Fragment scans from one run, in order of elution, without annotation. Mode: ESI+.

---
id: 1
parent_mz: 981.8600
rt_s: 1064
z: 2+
x: [384.3254, 401.3518, 382.3112, 399.3364, 105.0698, 663.5806, 131.0855, 117.0697, 355.2997, 145.1011, 665.5946, 783.9762, 183.1166, 91.9919, 614.3897, 135.6133, 181.1008, 228.9059, 396.2354, 342.6259, 95.0853, 171.1171, 182.6670, 84.2657, 224.1027, 69.1268, 102.3509, 128.2943]
intensity: [10000, 4116, 3691, 3689, 3291, 2366, 2042, 1354, 1080, 807, 731, 681, 651, 606, 598, 590, 574, 522, 504, 493, 486, 479, 454, 446, 442, 440, 439, 434]

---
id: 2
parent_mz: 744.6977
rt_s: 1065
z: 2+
x: [386.3412, 384.3256, 105.0698, 401.3520, 400.3568, 403.3676, 60.0809, 131.0853, 59.0605, 355.2978, 117.0697, 667.6119, 122.0963, 145.1010, 367.2983, 417.3834, 95.0853, 184.0727, 382.3104, 399.3342, 143.0859, 173.1322, 58.0652, 109.1010, 187.1479, 91.9914, 159.1164, 201.1638]
intensity: [10000, 7515, 5259, 3896, 3496, 2590, 1401, 1235, 1136, 1082, 1036, 900, 887, 524, 512, 496, 330, 293, 285, 278, 265, 237, 235, 233, 222, 216, 216, 204]

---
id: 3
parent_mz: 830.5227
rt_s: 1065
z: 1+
x: [184.0733, 86.0963, 124.9997, 185.0771]
intensity: [10000, 870, 387, 231]

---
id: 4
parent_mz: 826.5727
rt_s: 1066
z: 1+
x: [184.0733, 86.0964]
intensity: [10000, 599]

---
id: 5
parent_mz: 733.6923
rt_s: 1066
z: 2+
x: [184.0733, 185.0766, 385.3293, 388.3473, 387.3429, 105.0698, 384.3258, 86.0964, 386.3360, 402.3548, 389.3523, 401.3509, 404.3708, 106.0733, 403.3609, 124.9997, 117.0698, 131.0854, 666.5978, 405.3752]
intensity: [10000, 1559, 1283, 1187, 1034, 967, 798, 774, 764, 732, 508, 453, 412, 352, 340, 333, 302, 283, 272, 216]

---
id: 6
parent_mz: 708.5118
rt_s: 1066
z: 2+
x: [495.2654, 184.0733, 551.3276, 439.2032, 607.3904, 185.0772, 383.1408, 663.4511, 86.0965, 124.9999, 57.0700, 607.4842, 91.9914, 576.7108]
intensity: [10000, 7842, 5132, 3821, 3735, 1422, 836, 822, 710, 319, 290, 287, 236, 224]

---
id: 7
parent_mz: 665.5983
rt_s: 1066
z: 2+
x: [383.3989, 381.3833, 100.1120, 647.6438, 364.3566, 366.3727, 117.1385, 83.0855, 55.0545]
intensity: [10000, 9287, 9185, 6240, 2349, 2341, 2139, 479, 289]

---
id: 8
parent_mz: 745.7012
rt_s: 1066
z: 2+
x: [387.3447, 384.3260, 105.0698, 401.3538, 386.3419, 385.3294, 402.3550, 131.0856, 404.3706, 60.0810, 403.3670, 117.0699, 400.3558, 106.0733, 355.2978, 668.6115, 122.0961, 356.3000, 145.1008, 91.9912, 59.0607, 201.1625, 665.5944, 418.3881, 173.1320, 184.0736, 367.3024, 83.0853]
intensity: [10000, 9219, 8638, 7515, 7373, 6704, 3394, 2407, 2244, 2161, 1788, 1753, 1747, 1688, 1609, 1553, 1083, 1013, 989, 780, 769, 750, 737, 638, 635, 573, 523, 494]

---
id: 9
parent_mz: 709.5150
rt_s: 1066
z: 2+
x: [496.2693, 552.3312, 495.2654, 608.3940, 440.2061, 439.2027, 551.3262, 184.0731, 664.4569, 381.3840, 607.3944, 100.1120, 673.6545, 409.4142, 384.1436, 383.1402, 185.0769, 57.0700, 647.6459, 383.4000, 608.2991, 364.3596]
intensity: [10000, 5474, 5156, 4023, 3379, 2236, 1777, 1622, 1564, 1068, 1021, 1011, 735, 705, 614, 593, 369, 368, 361, 287, 285, 265]

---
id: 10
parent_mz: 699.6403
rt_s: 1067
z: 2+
x: [400.3578, 384.3253, 105.0697, 401.3533, 131.0856, 117.0696, 122.0966, 355.2989, 417.3895, 382.3103, 399.3372, 145.1010, 367.2951, 386.3397, 173.1331, 663.5824, 384.2753, 157.1009, 187.1484, 95.0853, 81.0696, 109.1007, 143.0854, 201.1647, 681.6163, 121.0478, 155.0856, 398.3402]
intensity: [10000, 7695, 7466, 3262, 2114, 1604, 1327, 1304, 1289, 1133, 1011, 728, 648, 561, 510, 468, 453, 444, 427, 378, 378, 353, 325, 314, 305, 287, 285, 283]

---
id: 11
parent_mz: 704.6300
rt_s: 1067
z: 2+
x: [386.3326, 385.3285, 184.0734, 704.6354, 387.3371, 105.0696, 359.3130, 403.3592, 524.5325, 402.3528, 384.3248, 358.3086, 106.0733, 360.3160, 131.0855, 117.0697, 668.6056, 404.3615, 132.0890, 401.3503, 388.3481, 118.0728, 357.3061, 185.0773, 356.3013, 145.1008, 286.3014, 256.2633]
intensity: [10000, 9907, 9258, 4919, 4575, 4529, 4468, 4180, 3992, 3140, 2607, 2345, 2251, 2241, 2186, 1837, 1733, 1704, 1624, 1332, 1196, 1172, 1163, 1089, 1081, 991, 961, 911]

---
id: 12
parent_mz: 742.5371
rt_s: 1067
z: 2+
x: [386.3409, 601.5167, 58.0653, 384.3259, 81.0699, 146.9821, 401.3515, 105.0698, 95.0854, 67.0542, 97.1011, 93.0698, 69.0699, 109.1014, 403.3655, 184.0734, 83.0855, 121.1008, 135.1169, 123.1164, 339.2874, 107.0851, 559.4686, 80.0492, 86.0965, 355.2981, 131.0855, 667.6061]
intensity: [10000, 9429, 9233, 8081, 4355, 3330, 3296, 3188, 2644, 2338, 2120, 1794, 1628, 1584, 1576, 1505, 1473, 1378, 1357, 1232, 1207, 1158, 1158, 1147, 1136, 1124, 1028, 1016]

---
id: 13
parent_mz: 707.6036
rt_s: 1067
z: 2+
x: [184.0732, 707.6051, 496.2684, 86.0964, 495.2649, 185.0768, 552.3308, 124.9995, 440.2100, 608.3926, 439.2037]
intensity: [10000, 5664, 864, 681, 629, 541, 530, 422, 227, 214, 205]

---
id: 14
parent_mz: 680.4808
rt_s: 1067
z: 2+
x: [495.2654, 551.3278, 439.2027, 607.3907, 383.1397, 663.4497, 100.1119, 57.0701, 381.3834, 382.3874]
intensity: [10000, 5439, 4033, 3115, 824, 673, 520, 399, 247, 217]

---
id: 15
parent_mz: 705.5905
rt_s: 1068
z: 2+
x: [184.0733, 86.0964, 124.9997, 525.5348]
intensity: [10000, 706, 316, 207]

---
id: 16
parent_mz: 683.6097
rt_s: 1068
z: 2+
x: [384.3255, 382.3863, 647.6339, 383.3893, 100.1119, 105.0698, 401.3521, 381.3833, 131.0854, 117.0697, 365.3592, 355.2985, 101.1154, 366.3644, 145.1010, 386.3399, 117.1383, 364.3563, 367.2971, 122.0964, 83.0853, 497.2744, 382.3116, 173.1323, 143.0849, 159.1166, 554.3359, 95.0854]
intensity: [10000, 6421, 6343, 4170, 3918, 3381, 3232, 2681, 2079, 1615, 1357, 1207, 1059, 1050, 1046, 1000, 744, 660, 537, 456, 406, 374, 359, 353, 323, 316, 313, 309]

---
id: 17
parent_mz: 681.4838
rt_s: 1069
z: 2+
x: [381.3834, 645.6284, 100.1120, 496.2688, 364.3570, 552.3318, 495.2654, 440.2067, 608.3946, 117.1386, 439.2024, 551.3264, 664.4573, 83.0854]
intensity: [10000, 5376, 4617, 2683, 2324, 1348, 1088, 911, 890, 867, 578, 355, 258, 201]

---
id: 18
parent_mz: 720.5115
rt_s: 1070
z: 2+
x: [58.0653, 184.0732, 495.2666, 86.0963, 439.2045, 551.3290]
intensity: [10000, 4998, 539, 288, 218, 215]

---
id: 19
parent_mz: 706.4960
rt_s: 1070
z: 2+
x: [495.2654, 551.3282, 439.2029, 607.3904, 184.0732, 383.1414, 663.4517, 57.0701]
intensity: [10000, 5518, 3484, 3254, 1606, 886, 861, 394]

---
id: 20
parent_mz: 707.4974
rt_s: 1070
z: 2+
x: [496.2686, 495.2650, 552.3317, 184.0731, 439.2021, 608.3918, 440.2070, 551.3259, 664.4563, 57.0700, 91.9979, 607.3857, 384.1415, 380.7509, 448.6604, 215.2934, 383.1415, 237.5069, 112.8535, 117.9013, 144.1617, 75.0091, 50.3995, 50.7200]
intensity: [10000, 6793, 4695, 4195, 3554, 3493, 3303, 2965, 1173, 929, 780, 748, 747, 592, 486, 485, 466, 460, 429, 391, 373, 358, 349, 297]

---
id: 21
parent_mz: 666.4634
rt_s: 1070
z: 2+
x: [100.1120, 648.6479, 384.4022, 382.3864, 383.3990, 381.3833, 497.2719, 498.2747, 441.2090, 554.3376, 117.1384, 553.3342, 101.1153, 442.2110, 365.3599, 496.2692, 366.3722, 367.3762, 440.2063, 364.3569, 610.4004, 385.1447, 384.1460, 83.0855, 647.6406, 57.0700, 386.1480, 55.0544]
intensity: [10000, 6631, 6387, 5615, 4690, 4541, 4187, 3979, 2396, 2280, 2164, 1741, 1732, 1635, 1561, 1350, 1311, 1292, 1274, 1208, 809, 790, 569, 569, 500, 460, 403, 254]

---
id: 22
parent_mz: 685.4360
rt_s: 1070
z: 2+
x: [386.3413, 105.0698, 384.3256, 401.3520, 403.3683, 131.0854, 117.0698, 355.2998, 122.0964, 685.4323, 145.1010, 367.2977, 95.0854, 159.1167, 143.0857, 667.6129, 109.1011]
intensity: [10000, 5732, 5034, 1521, 1210, 1057, 1043, 804, 646, 402, 354, 309, 255, 236, 234, 232, 212]

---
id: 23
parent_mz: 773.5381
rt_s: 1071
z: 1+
x: [111.0916, 184.0734]
intensity: [10000, 401]

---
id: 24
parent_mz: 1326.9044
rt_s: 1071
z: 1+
x: [495.2653, 551.3276, 496.2686, 439.2025, 552.3308, 607.3909, 608.3936, 440.2053, 383.1403, 664.4566, 663.4533, 384.1428, 327.0778, 551.4124, 496.1944]
intensity: [10000, 5283, 5210, 4644, 3328, 2925, 2386, 1990, 1409, 844, 672, 486, 396, 257, 213]

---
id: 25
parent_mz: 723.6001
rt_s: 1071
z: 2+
x: [495.2655, 723.5997, 60.0810, 439.2026, 551.3279, 496.2690, 607.3911, 552.3306, 608.3951, 383.1405, 440.2051, 57.0700, 663.4545, 664.4583, 58.0653, 327.0781, 61.0843, 59.0605]
intensity: [10000, 4905, 4446, 4292, 4175, 2476, 2161, 1754, 1128, 1077, 812, 581, 479, 426, 394, 297, 273, 265]

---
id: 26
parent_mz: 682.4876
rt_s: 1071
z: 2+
x: [381.3834, 382.3867, 646.6318, 100.1120, 497.2720, 496.2695, 553.3342, 609.3965, 364.3565, 365.3598, 440.2064, 441.2090, 552.3320, 117.1384, 101.1152, 645.6321, 608.3974, 665.4615, 495.2645, 57.0702, 439.2026, 384.1430, 83.0854, 385.1482]
intensity: [10000, 9956, 9458, 7290, 5703, 4512, 4006, 2705, 2549, 2283, 1943, 1824, 1700, 1350, 1065, 963, 783, 752, 676, 588, 553, 506, 441, 296]

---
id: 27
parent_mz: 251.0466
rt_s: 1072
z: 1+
x: [251.0480, 59.0493, 183.2323, 103.0383, 57.0336]
intensity: [10000, 6099, 3784, 3354, 2988]

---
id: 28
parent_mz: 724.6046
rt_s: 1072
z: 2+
x: [496.2692, 724.6030, 552.3316, 495.2656, 608.3940, 440.2061, 60.0810, 439.2032, 551.3270, 497.2724, 609.3995, 553.3336, 664.4524, 383.1404, 384.1418, 607.3914, 57.0700, 61.0843, 441.2099]
intensity: [10000, 7500, 6494, 4624, 3733, 3289, 3245, 2690, 1923, 1255, 1028, 991, 785, 721, 714, 541, 459, 441, 368]

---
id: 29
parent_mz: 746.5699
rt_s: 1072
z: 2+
x: [184.0734, 384.3257, 401.3523, 105.0698, 665.5972, 355.2990, 131.0855, 117.0698, 86.0965, 367.2995, 145.1008, 187.1475, 122.0962, 201.1640, 124.9997, 83.0603]
intensity: [10000, 10000, 5566, 1815, 1664, 1292, 1246, 1044, 546, 492, 421, 313, 311, 232, 229, 229]

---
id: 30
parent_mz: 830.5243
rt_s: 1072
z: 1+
x: [184.0733, 86.0964, 124.9999, 60.0809]
intensity: [10000, 804, 278, 208]

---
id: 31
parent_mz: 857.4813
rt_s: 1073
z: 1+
x: [195.0360, 116.9679, 184.0730, 152.9888, 692.6711]
intensity: [10000, 5117, 1389, 228, 201]

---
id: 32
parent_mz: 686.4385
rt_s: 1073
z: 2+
x: [386.3412, 105.0698, 387.3445, 384.3257, 385.3290, 131.0855, 402.3564, 401.3526, 106.0731, 117.0698, 404.3708, 403.3677, 122.0964, 686.4389, 145.1010, 356.3024, 355.2986, 132.0889, 95.0856, 668.6134, 97.1011, 83.0854, 187.1482, 143.0857, 159.1169, 118.0731, 367.2987, 173.1327]
intensity: [10000, 8701, 8682, 5195, 4294, 1975, 1637, 1587, 1454, 1434, 1377, 1289, 924, 871, 750, 750, 739, 421, 418, 364, 300, 298, 287, 285, 271, 270, 252, 250]

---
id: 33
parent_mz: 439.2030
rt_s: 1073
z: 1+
x: [133.0642, 240.0782, 77.8823, 99.1108, 100.1348]
intensity: [10000, 8628, 7520, 7295, 6914]

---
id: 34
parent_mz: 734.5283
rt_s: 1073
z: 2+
x: [72.0808, 184.0730, 252.2375, 428.4132, 264.2337, 97.3701, 81.8456, 696.5810, 107.2120, 248.5851, 102.8902, 131.7645, 200.9132, 69.1820, 86.0965]
intensity: [10000, 1804, 297, 277, 259, 231, 226, 224, 222, 214, 214, 204, 202, 200, 200]

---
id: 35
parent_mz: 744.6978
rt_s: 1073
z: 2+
x: [386.3411, 384.3257, 105.0698, 401.3518, 400.3609, 403.3692, 131.0854, 60.0809, 355.2982, 80.0494, 667.6089, 117.0698, 417.3844, 122.0965, 145.1015, 81.0526, 174.4035, 355.2533, 120.0802, 455.3368, 119.8774, 59.0603, 242.7862, 92.3020, 215.2221, 251.1168, 216.8663, 60.3774]
intensity: [10000, 6499, 4717, 3638, 1871, 1801, 1256, 1048, 1018, 842, 800, 764, 638, 525, 522, 421, 416, 406, 399, 396, 384, 358, 355, 352, 335, 328, 319, 299]

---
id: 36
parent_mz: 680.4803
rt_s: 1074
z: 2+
x: [495.2657, 551.3279, 607.3908, 439.2030, 663.4529, 383.1393, 57.0701]
intensity: [10000, 6631, 3984, 3311, 953, 764, 337]

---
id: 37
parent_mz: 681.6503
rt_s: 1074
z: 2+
x: [381.3835, 496.2691, 645.6283, 100.1120, 552.3317, 364.3568, 495.2654, 608.3937, 440.2069, 439.2031, 117.1386, 551.3276, 664.4586, 383.1400, 384.1435, 57.0701, 607.3908, 83.0855]
intensity: [10000, 5645, 4912, 4316, 3049, 2173, 2035, 1913, 1877, 1293, 723, 676, 612, 425, 419, 320, 288, 215]

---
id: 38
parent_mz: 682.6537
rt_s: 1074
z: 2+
x: [382.3865, 646.6317, 381.3833, 100.1120, 497.2716, 553.3348, 365.3606, 496.2688, 364.3563, 609.3964, 117.1385, 440.2063, 441.2102, 552.3300, 101.1153, 495.2650, 384.1433, 57.0700, 439.2014, 665.4572, 608.3946, 83.0859]
intensity: [10000, 8970, 7764, 6387, 2825, 2186, 2163, 2104, 1677, 1592, 1162, 1069, 872, 840, 797, 362, 334, 295, 289, 273, 223, 213]

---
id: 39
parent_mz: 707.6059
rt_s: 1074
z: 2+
x: [707.6055, 496.2691, 495.2660, 552.3306, 608.3947, 439.2039, 440.2062, 551.3274, 184.0737, 607.3925, 383.1410, 57.0701, 694.9676, 384.1430, 664.4565, 181.3047, 163.7803, 471.1632, 347.8965, 225.4702, 77.4340, 262.8415, 103.9464, 130.7319, 54.3262, 50.9182, 54.5553]
intensity: [10000, 5684, 4387, 3181, 2539, 2089, 1976, 1968, 1113, 931, 698, 476, 366, 357, 348, 262, 254, 248, 246, 239, 236, 234, 226, 223, 192, 178, 171]

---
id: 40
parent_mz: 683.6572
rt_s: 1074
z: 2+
x: [384.3257, 647.6351, 382.3865, 100.1120, 383.3899, 381.3835, 105.0699, 401.3516, 131.0855, 117.0698, 386.3420, 355.3004, 101.1153, 365.3601, 497.2725, 145.1014, 498.2744, 366.3644, 364.3572, 122.0964, 554.3364, 610.3967, 159.1170, 367.3001, 83.0856, 553.3337, 117.1387, 143.0857]
intensity: [10000, 6353, 5840, 4019, 3887, 3005, 2957, 2896, 2749, 1852, 1346, 1281, 1273, 1268, 1091, 933, 892, 848, 834, 723, 560, 555, 544, 519, 424, 416, 411, 411]

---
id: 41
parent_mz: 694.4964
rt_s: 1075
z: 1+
x: [495.2659, 551.3286, 439.2035, 607.3904, 663.4560, 383.1399, 57.0699, 100.1122, 91.9980]
intensity: [10000, 6133, 4092, 3975, 1053, 978, 337, 259, 245]

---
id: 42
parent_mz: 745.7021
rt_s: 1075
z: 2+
x: [386.3427, 384.3259, 387.3447, 105.0697, 385.3297, 401.3560, 83.0602, 402.3561, 131.0854, 404.3713, 60.0809, 403.3667, 668.6146, 356.3035, 400.3540, 415.3763, 122.0957, 106.0734, 465.0757, 86.8617, 201.1641, 121.1052, 612.9181, 300.9754, 103.1208, 355.2975, 274.6324, 238.7268]
intensity: [10000, 9507, 9043, 8320, 7031, 6567, 4912, 3726, 2905, 2576, 2172, 1814, 1569, 1497, 1394, 1302, 990, 984, 952, 950, 923, 883, 875, 868, 864, 845, 831, 813]

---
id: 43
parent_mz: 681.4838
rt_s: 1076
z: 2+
x: [381.3835, 645.6289, 100.1121, 364.3570, 496.2692, 552.3308, 117.1387, 608.3940, 495.2658, 440.2052, 439.2006, 551.3304, 664.4580]
intensity: [10000, 4956, 4321, 2451, 1962, 1261, 854, 815, 729, 609, 415, 295, 232]

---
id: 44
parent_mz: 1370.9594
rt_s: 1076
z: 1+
x: [495.2654, 551.3283, 607.3905, 663.4532, 439.2031, 383.1393]
intensity: [10000, 6694, 6543, 4424, 2261, 482]

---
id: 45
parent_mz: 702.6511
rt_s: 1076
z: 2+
x: [385.3290, 384.3256, 402.3555, 105.0698, 401.3526, 358.3099, 131.0854, 117.0698, 356.3037, 355.2993, 666.6000, 145.1011, 375.3354, 122.0966, 106.0730, 132.0892, 368.3039, 187.1478, 143.0854, 173.1324, 367.3000, 118.0735, 201.1639, 159.1167, 146.1044, 185.1320, 81.0697, 639.5778]
intensity: [10000, 8794, 4612, 4460, 3953, 2976, 2408, 2002, 1440, 1372, 1283, 1093, 713, 668, 651, 623, 569, 499, 436, 433, 426, 415, 413, 404, 341, 300, 295, 293]

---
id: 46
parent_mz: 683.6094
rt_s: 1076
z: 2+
x: [384.3256, 647.6353, 382.3868, 383.3901, 100.1120, 381.3837, 105.0698, 401.3532, 131.0856, 365.3598, 117.0697, 101.1152, 386.3412, 355.2986, 117.1384, 366.3622, 145.1008, 364.3578, 497.2695, 122.0962, 367.2984, 83.0855, 143.0854, 201.1639, 187.1485, 498.2755, 159.1169, 67.0541]
intensity: [10000, 6719, 6685, 4485, 4233, 3552, 3188, 2625, 1969, 1573, 1477, 1324, 1038, 1027, 870, 862, 806, 592, 585, 526, 490, 481, 472, 406, 405, 344, 335, 306]

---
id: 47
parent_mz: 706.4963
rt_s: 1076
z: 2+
x: [495.2658, 551.3286, 439.2026, 607.3909, 184.0733, 383.1400, 663.4594, 57.0700]
intensity: [10000, 5898, 3738, 3601, 1741, 955, 707, 401]

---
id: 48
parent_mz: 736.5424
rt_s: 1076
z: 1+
x: [74.0964, 495.2645]
intensity: [10000, 205]

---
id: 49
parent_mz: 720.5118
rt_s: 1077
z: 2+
x: [58.0654, 184.0735, 495.2661, 551.3274, 86.0962, 607.3882]
intensity: [10000, 3674, 522, 263, 256, 202]

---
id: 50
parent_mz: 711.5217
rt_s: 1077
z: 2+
x: [497.2719, 498.2740, 648.6454, 554.3365, 100.1119, 553.3340, 381.3847, 382.3869, 384.4024, 383.3989, 496.2686, 610.4037, 442.2138, 441.2095, 666.4604, 440.2047, 609.3920, 412.3578, 570.5425, 384.3245, 117.1388, 215.0289, 441.1488, 295.4352, 439.2047, 136.3279, 214.9310, 103.2620]
intensity: [10000, 7163, 6602, 6519, 5850, 4539, 4038, 3853, 3335, 3328, 3286, 3188, 2727, 2673, 2417, 2246, 1780, 1342, 1301, 1235, 1187, 864, 840, 812, 812, 740, 739, 729]

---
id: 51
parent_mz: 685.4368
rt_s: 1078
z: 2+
x: [386.3414, 105.0699, 384.3260, 401.3524, 403.3676, 131.0855, 355.2996, 117.0699, 145.1008, 122.0965, 685.4350, 159.1174, 667.6153, 367.2982]
intensity: [10000, 5557, 5063, 1405, 1321, 1242, 889, 864, 582, 564, 216, 208, 205, 203]

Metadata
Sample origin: Homo sapiens
Mass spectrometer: Thermo Q Exactive Orbitrap
Method: reversed phase C30, positive mode
Material: lung cancer cells
Time: 24 hours
Genotype: wild type
Strain: A549
Treatment: 13C3 serine tracer
Data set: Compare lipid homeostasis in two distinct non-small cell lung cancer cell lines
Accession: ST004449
